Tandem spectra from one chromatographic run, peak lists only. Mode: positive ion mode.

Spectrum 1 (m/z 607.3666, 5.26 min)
166.093(28)
179.050(18)
180.109(20)
282.169(18)
289.156(24)
467.250(42)
485.261(134)
535.347(207)
536.349(60)
565.216(36)
583.226(24)
605.305(18)
605.360(25)
607.368(999)

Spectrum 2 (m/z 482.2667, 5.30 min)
86.103(34)
158.101(60)
160.081(33)
169.137(32)
176.112(164)
188.147(72)
289.194(141)
290.197(37)
317.181(201)
318.185(39)
335.192(999)
336.196(158)
353.203(759)
354.206(115)

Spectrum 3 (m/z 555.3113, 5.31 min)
85.034(176)
105.074(46)
119.090(55)
122.033(73)
130.054(210)
133.107(58)
144.107(82)
164.043(46)
189.167(135)
277.090(70)
333.208(186)
334.210(68)
553.293(99)
555.311(999)

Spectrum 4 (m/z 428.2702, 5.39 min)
85.034(182)
107.090(74)
119.090(75)
147.121(90)
159.120(111)
161.137(76)
199.150(79)
213.167(97)
287.221(136)
337.254(72)
355.266(999)
356.270(259)
373.276(158)
411.224(104)

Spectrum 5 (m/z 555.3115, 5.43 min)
85.034(271)
119.091(68)
122.032(73)
130.090(121)
131.075(94)
133.105(57)
144.107(150)
164.041(56)
183.070(60)
189.168(84)
274.113(89)
333.209(208)
334.210(60)
555.312(999)

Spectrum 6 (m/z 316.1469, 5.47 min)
120.087(98)
121.094(96)
124.079(256)
166.093(84)
180.106(999)
181.109(86)
196.070(89)
204.036(111)
214.079(99)
222.046(269)
224.061(96)
240.057(489)
242.071(79)
258.066(154)

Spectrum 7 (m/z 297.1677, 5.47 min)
123.048(999)
124.053(97)
131.086(78)
137.065(81)
145.075(89)
153.072(107)
154.080(328)
166.090(97)
174.096(351)
191.061(84)
203.115(360)
209.072(99)
232.135(124)
280.267(80)

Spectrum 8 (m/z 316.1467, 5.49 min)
121.092(60)
124.080(186)
138.096(70)
180.106(999)
181.108(138)
196.069(65)
204.037(102)
206.051(77)
214.079(64)
222.047(253)
224.063(168)
240.059(440)
242.072(187)
258.068(167)

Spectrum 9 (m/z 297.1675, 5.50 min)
123.049(999)
125.059(111)
131.077(266)
133.057(160)
153.073(152)
154.081(453)
163.080(136)
166.091(436)
174.095(590)
180.105(258)
191.062(168)
203.115(572)
209.074(149)
232.136(205)

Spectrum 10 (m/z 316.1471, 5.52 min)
120.085(73)
121.094(66)
124.080(153)
138.096(94)
166.091(65)
180.106(999)
181.109(114)
196.068(86)
204.037(102)
222.047(285)
224.064(79)
240.058(384)
242.073(132)
258.069(213)

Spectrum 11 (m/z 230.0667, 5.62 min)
129.075(66)
130.032(197)
156.085(87)
158.064(267)
159.031(94)
169.054(346)
170.062(78)
174.042(224)
184.079(89)
197.087(107)
202.035(999)
202.072(71)
203.041(78)
230.068(878)

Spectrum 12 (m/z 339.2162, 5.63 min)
124.081(148)
133.105(68)
180.105(999)
181.110(142)
206.056(82)
222.049(157)
224.063(154)
228.054(283)
240.057(267)
242.073(110)
256.056(85)
258.068(127)
264.020(95)
282.032(176)

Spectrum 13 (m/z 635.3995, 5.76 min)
536.237(19)
537.242(6)
563.379(181)
564.381(55)
565.383(11)
635.400(999)

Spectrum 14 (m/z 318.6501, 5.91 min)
145.105(130)
147.120(124)
159.121(121)
165.094(124)
202.021(137)
220.033(165)
222.013(114)
238.043(169)
246.012(153)
254.036(121)
256.054(284)
264.021(368)
282.031(999)
300.041(112)

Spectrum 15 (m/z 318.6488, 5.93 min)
105.075(109)
145.105(109)
204.003(119)
210.046(111)
220.030(229)
222.010(134)
228.057(123)
238.043(401)
246.013(153)
254.035(138)
256.055(240)
264.020(403)
282.031(999)
300.041(175)

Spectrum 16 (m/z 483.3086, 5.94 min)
147.121(38)
149.100(130)
189.131(49)
317.178(88)
333.245(78)
335.191(356)
336.194(62)
353.202(337)
354.203(72)
409.347(61)
435.252(36)
460.203(39)
481.292(115)
483.309(999)

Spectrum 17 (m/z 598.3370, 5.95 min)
146.064(173)
162.059(999)
163.062(90)
180.105(51)
190.054(579)
191.055(58)
208.064(896)
209.068(112)
213.168(37)
297.126(38)
337.255(65)
355.266(643)
356.269(172)
462.268(128)

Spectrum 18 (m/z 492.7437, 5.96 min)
116.075(174)
119.089(89)
133.107(99)
149.101(129)
282.029(137)
317.186(143)
333.244(144)
335.192(492)
336.188(92)
349.208(150)
353.203(306)
367.217(999)
368.216(132)
385.227(374)

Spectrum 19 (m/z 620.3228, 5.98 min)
148.009(34)
208.065(34)
230.046(999)
231.049(163)
355.264(41)
413.268(292)
414.270(86)
431.278(51)
484.250(40)
520.273(33)
617.387(30)
620.320(775)

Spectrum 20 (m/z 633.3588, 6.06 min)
85.035(175)
105.076(50)
130.090(94)
131.077(65)
133.106(49)
144.106(145)
374.227(70)
375.232(44)
411.258(67)
536.235(41)
548.356(68)
563.377(328)
564.380(112)
633.359(999)

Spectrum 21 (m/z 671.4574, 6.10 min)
103.080(129)
117.095(165)
131.075(999)
132.079(100)
189.119(90)
335.220(116)
357.281(290)
358.286(68)
362.263(59)
449.261(48)
529.218(47)
669.381(45)
669.428(79)
669.492(50)

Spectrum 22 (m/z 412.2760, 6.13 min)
107.091(139)
121.105(115)
133.106(120)
135.121(164)
147.121(170)
149.137(117)
161.137(165)
163.151(99)
195.142(104)
215.183(122)
247.173(135)
357.281(999)
358.286(243)
395.228(111)

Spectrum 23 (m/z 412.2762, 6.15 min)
95.091(106)
107.090(111)
133.106(101)
135.121(193)
147.121(176)
149.136(170)
161.137(115)
175.152(118)
195.142(100)
201.167(114)
247.172(106)
275.203(101)
357.282(999)
358.284(238)

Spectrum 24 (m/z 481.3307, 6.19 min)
149.100(36)
306.282(298)
307.286(82)
313.218(34)
341.211(36)
397.274(103)
398.277(31)
432.253(33)
437.266(91)
438.270(29)
450.264(38)
468.277(27)
479.283(26)
481.330(999)

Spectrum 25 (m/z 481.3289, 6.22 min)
149.100(44)
184.076(38)
191.108(24)
306.281(202)
307.284(71)
313.218(37)
335.195(19)
341.212(20)
397.274(104)
398.277(26)
432.251(25)
437.267(41)
450.263(21)
481.330(999)

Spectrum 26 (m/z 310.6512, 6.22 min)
145.107(82)
159.120(87)
186.026(140)
202.021(156)
204.036(167)
220.031(251)
222.046(197)
230.014(151)
238.042(422)
240.057(255)
248.025(396)
266.037(999)
267.039(83)
284.047(147)

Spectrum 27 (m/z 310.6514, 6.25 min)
159.122(94)
186.027(140)
202.021(201)
204.037(103)
220.032(275)
222.047(180)
230.017(180)
238.042(350)
239.183(96)
240.058(223)
248.026(381)
266.036(999)
267.041(90)
284.048(115)

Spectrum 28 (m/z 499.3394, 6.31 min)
195.006(25)
333.243(33)
355.225(15)
461.292(104)
461.795(42)
462.299(19)
479.310(28)
496.304(18)
497.314(473)
497.804(198)
499.340(999)

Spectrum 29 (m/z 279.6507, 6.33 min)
81.076(229)
86.102(336)
93.075(205)
95.091(274)
104.112(218)
125.004(599)
136.937(385)
154.945(376)
172.956(321)
180.960(208)
184.076(999)
198.970(275)
216.984(313)
240.104(308)

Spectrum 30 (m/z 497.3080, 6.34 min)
104.110(60)
121.105(40)
131.074(93)
135.120(50)
184.077(178)
333.240(75)
353.204(74)
367.217(66)
385.225(44)
449.261(49)
461.290(164)
461.795(141)
495.308(331)
497.306(999)

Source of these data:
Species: Mus musculus
Instrument: impact
Study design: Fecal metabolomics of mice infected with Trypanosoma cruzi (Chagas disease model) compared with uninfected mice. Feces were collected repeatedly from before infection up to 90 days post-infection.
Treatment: uninfected control
Time: day 90 post-infection
Latitude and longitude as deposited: 32.84 N, 117.26 W
Material: feces
Health: healthy
Extract: 50% methanol
Method: LC-MS C18 positive ESI, maXis Impact
Infection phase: post
